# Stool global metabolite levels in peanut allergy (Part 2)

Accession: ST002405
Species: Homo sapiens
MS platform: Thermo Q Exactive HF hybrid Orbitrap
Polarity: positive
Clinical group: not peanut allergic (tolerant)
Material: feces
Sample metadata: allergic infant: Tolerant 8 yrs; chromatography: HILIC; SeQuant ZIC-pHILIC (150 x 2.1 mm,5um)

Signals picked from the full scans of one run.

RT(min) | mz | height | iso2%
5.63 | 126.0554 | 3.2e5 | -
5.63 | 192.1128 | 3.0e5 | -
5.63 | 300.1454 | 2.1e5 | -
5.63 | 362.2519 | 1.9e5 | -
5.63 | 231.0793 | 1.8e5 | -
5.63 | 221.0961 | 1.7e5 | -
5.63 | 203.0918 | 1.5e5 | -
5.63 | 377.1437 | 1.2e5 | -
5.63 | 250.1071 | 1.1e5 | -
5.66 | 215.0512 | 2.0e5 | -
5.66 | 198.0874 | 1.6e5 | -
5.66 | 279.1354 | 1.5e5 | -
5.66 | 139.0182 | 1.5e5 | -
5.66 | 280.1382 | 1.4e5 | -
5.66 | 367.2115 | 1.2e5 | -
5.66 | 228.1348 | 1.1e5 | -
5.68 | 240.1234 | 5.1e5 | -
5.68 | 210.0763 | 2.1e5 | -
5.68 | 214.0541 | 1.7e5 | -
5.68 | 227.1285 | 1.7e5 | -
5.68 | 330.1673 | 1.4e5 | -
5.68 | 316.1384 | 1.3e5 | -
5.68 | 115.0870 | 1.2e5 | -
5.68 | 222.0757 | 1.2e5 | -
5.68 | 200.1033 | 1.2e5 | -
5.68 | 302.1702 | 1.1e5 | -
5.68 | 175.0970 | 1.1e5 | -
5.68 | 318.1564 | 1.1e5 | -
5.68 | 309.1449 | 1.1e5 | -
5.70 | 217.1185 | 3.9e5 | -
5.70 | 238.1081 | 3.3e5 | -
5.70 | 254.1033 | 3.2e5 | -
5.70 | 187.1080 | 2.7e5 | -
5.70 | 187.0605 | 2.6e5 | -
5.70 | 215.0919 | 2.3e5 | -
5.70 | 228.1240 | 2.0e5 | -
5.70 | 177.1238 | 1.6e5 | -
5.70 | 162.0553 | 1.6e5 | -
5.70 | 240.1028 | 1.5e5 | -
5.70 | 263.1380 | 1.4e5 | -
5.70 | 311.1402 | 1.4e5 | -
5.70 | 218.1392 | 1.4e5 | -
5.70 | 271.1300 | 1.3e5 | -
5.70 | 461.2312 | 1.2e5 | -
5.70 | 459.2153 | 1.1e5 | -
5.70 | 247.1294 | 1.1e5 | -
5.73 | 244.1187 | 6.3e5 | -
5.73 | 210.1130 | 3.9e5 | -
5.73 | 154.0613 | 3.7e5 | -
5.73 | 239.1140 | 3.2e5 | -
5.73 | 171.0849 | 3.2e5 | -
5.73 | 297.1447 | 2.3e5 | -
5.73 | 240.1010 | 1.8e5 | -
5.73 | 228.1446 | 1.8e5 | -
5.73 | 243.1351 | 1.5e5 | -
5.73 | 209.0926 | 1.2e5 | -
5.73 | 233.1011 | 1.1e5 | -
5.75 | 244.1176 | 5.4e5 | -
5.75 | 232.1187 | 4.2e5 | -
5.75 | 259.1278 | 3.1e5 | -
5.75 | 206.1023 | 2.0e5 | -
5.75 | 146.9807 | 1.9e5 | -
5.75 | 256.1898 | 1.6e5 | -
5.75 | 459.2104 | 1.5e5 | -
5.75 | 269.1596 | 1.4e5 | -
5.75 | 141.0661 | 1.2e5 | -
5.75 | 286.1749 | 1.1e5 | -
5.75 | 299.1335 | 1.1e5 | -
5.77 | 156.0852 | 3.3e5 | -
5.77 | 239.1384 | 2.6e5 | -
5.77 | 259.1300 | 2.4e5 | -
5.77 | 461.2261 | 1.9e5 | -
5.77 | 137.0714 | 1.6e5 | -
5.77 | 258.0968 | 1.5e5 | -
5.77 | 222.1343 | 1.4e5 | -
5.77 | 284.1121 | 1.2e5 | -
5.80 | 152.0346 | 4.4e5 | -
5.80 | 204.0802 | 3.9e5 | -
5.80 | 240.1237 | 3.7e5 | -
5.80 | 238.0717 | 3.1e5 | -
5.80 | 239.1147 | 2.9e5 | -
5.80 | 258.1349 | 1.8e5 | -
5.80 | 290.1947 | 1.3e5 | -
5.80 | 271.0820 | 1.2e5 | -
5.80 | 182.1178 | 1.1e5 | -
5.80 | 302.1726 | 1.1e5 | -
5.82 | 143.0820 | 2.4e5 | -
5.82 | 238.0702 | 2.3e5 | -
5.82 | 131.0703 | 1.8e5 | -
5.84 | 335.1696 | 2.3e5 | -
5.84 | 113.0352 | 2.1e5 | -
5.84 | 239.1395 | 2.0e5 | -
5.84 | 336.1673 | 1.7e5 | -
5.84 | 224.1281 | 1.6e5 | -
5.84 | 271.0799 | 1.4e5 | -
5.86 | 218.1028 | 6.3e5 | -
5.86 | 273.1433 | 3.6e5 | -
5.86 | 217.0713 | 2.3e5 | -
5.86 | 132.1024 | 2.0e5 | -
5.86 | 131.0708 | 1.6e5 | -
